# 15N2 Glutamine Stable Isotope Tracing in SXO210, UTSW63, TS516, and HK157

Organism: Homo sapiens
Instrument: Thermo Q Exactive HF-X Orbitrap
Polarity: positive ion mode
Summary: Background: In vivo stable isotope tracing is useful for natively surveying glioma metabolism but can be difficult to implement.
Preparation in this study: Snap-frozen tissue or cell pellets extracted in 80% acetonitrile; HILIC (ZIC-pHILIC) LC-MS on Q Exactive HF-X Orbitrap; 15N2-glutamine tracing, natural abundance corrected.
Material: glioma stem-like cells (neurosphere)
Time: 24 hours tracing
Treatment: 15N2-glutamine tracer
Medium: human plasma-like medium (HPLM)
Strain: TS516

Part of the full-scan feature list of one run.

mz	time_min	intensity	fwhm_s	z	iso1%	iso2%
228.039	15.42	3.4e4	13	-	-	-
172.152	15.42	3.1e4	14	-	-	-
92.774	15.42	3.1e4	24	-	-	-
251.054	15.42	3.0e4	14	-	-	-
240.094	15.44	3.0e5	49	1	15	-
198.096	15.44	3.0e5	14	-	-	-
95.085	15.44	2.7e5	13	-	-	-
205.028	15.44	2.6e5	12	-	-	-
227.039	15.44	2.2e5	10	-	-	-
170.096	15.44	1.5e5	8	-	-	-
90.073	15.44	1.2e5	13	-	-	-
432.084	15.44	1.2e5	12	-	-	-
275.923	15.44	1.2e5	9	-	-	-
85.028	15.44	1.1e5	10	-	-	-
93.070	15.44	9.1e4	13	-	-	-
198.984	15.44	8.5e4	12	-	-	-
314.112	15.44	8.3e4	13	-	-	-
378.899	15.44	8.0e4	6	-	-	-
161.050	15.44	7.9e4	9	-	-	-
187.029	15.44	7.8e4	16	-	-	-
97.064	15.44	7.4e4	6	-	-	-
299.078	15.44	6.8e4	5	-	-	-
124.024	15.44	6.8e4	9	-	-	-
222.984	15.44	6.7e4	12	-	-	-
167.055	15.44	6.7e4	7	-	-	-
262.110	15.44	6.5e4	15	-	-	-
184.073	15.44	6.3e4	10	-	-	-
161.096	15.44	6.2e4	8	-	-	-
102.997	15.44	6.0e4	7	-	-	-
189.091	15.44	5.8e4	7	-	-	-
145.018	15.44	5.1e4	17	-	-	-
301.058	15.44	4.7e4	13	-	-	-
251.094	15.44	4.4e4	14	-	-	-
147.112	15.44	4.2e4	15	-	-	-
162.076	15.44	4.0e4	12	-	-	-
189.095	15.44	3.3e4	13	-	-	-
177.075	15.44	3.3e4	7	-	-	-
73.774	15.44	2.9e4	10	-	-	-
77.578	15.44	2.7e4	23	-	-	-
143.106	15.46	2.0e5	14	-	-	-
